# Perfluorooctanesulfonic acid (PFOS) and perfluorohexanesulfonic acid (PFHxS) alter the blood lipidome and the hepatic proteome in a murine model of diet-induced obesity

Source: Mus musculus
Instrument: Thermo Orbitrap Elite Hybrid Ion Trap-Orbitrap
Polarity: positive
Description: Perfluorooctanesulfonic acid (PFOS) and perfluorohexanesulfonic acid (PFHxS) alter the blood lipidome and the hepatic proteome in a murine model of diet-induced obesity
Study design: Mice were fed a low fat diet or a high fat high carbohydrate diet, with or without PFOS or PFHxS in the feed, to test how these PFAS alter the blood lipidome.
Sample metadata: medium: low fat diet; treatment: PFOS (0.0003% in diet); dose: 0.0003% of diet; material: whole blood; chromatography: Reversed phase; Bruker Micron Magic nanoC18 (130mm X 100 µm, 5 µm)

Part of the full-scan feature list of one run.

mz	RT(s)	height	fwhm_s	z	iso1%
607.621	3001	2.0e4	47	-	-
764.639	3001	1.7e4	68	-	-
860.201	3001	1.6e4	24	-	-
949.196	3001	1.5e4	77	1	85
765.212	3001	1.3e4	79	-	-
649.666	3001	1.2e4	24	-	-
641.069	3001	1.2e4	60	-	-
550.628	3004	1.5e4	84	-	-
517.123	3004	1.3e4	87	-	-
475.039	3009	1.4e4	133	-	-
604.140	3012	1.5e4	59	-	-
363.022	3012	1.3e4	37	-	-
579.534	3012	1.1e4	88	-	-
769.170	3016	1.9e4	36	-	-
442.011	3016	1.6e4	126	-	-
443.105	3021	2.0e4	108	-	-
358.048	3021	1.9e4	84	-	-
383.044	3021	1.3e4	87	-	-
567.069	3025	1.0e4	63	-	-
647.164	3029	2.1e4	55	-	-
702.320	3029	1.9e4	59	-	-
485.361	3029	1.9e4	33	-	-
569.206	3029	1.8e4	25	-	-
760.199	3029	1.7e4	44	-	-
761.202	3029	1.7e4	24	-	-
549.057	3029	1.7e4	116	-	-
703.213	3029	1.5e4	24	-	-
687.182	3029	1.4e4	48	-	-
817.256	3029	1.4e4	31	-	-
1294.362	3029	1.4e4	59	-	-
710.166	3029	1.3e4	63	-	-
384.041	3029	1.3e4	17	-	-
537.535	3029	1.2e4	93	-	-
803.241	3029	1.2e4	31	-	-
619.115	3029	1.0e4	37	-	-
686.181	3033	1.9e4	56	-	-
559.131	3033	1.8e4	44	-	-
860.325	3033	1.7e4	20	1	72
689.157	3033	1.7e4	41	-	-
571.167	3033	1.7e4	65	-	-
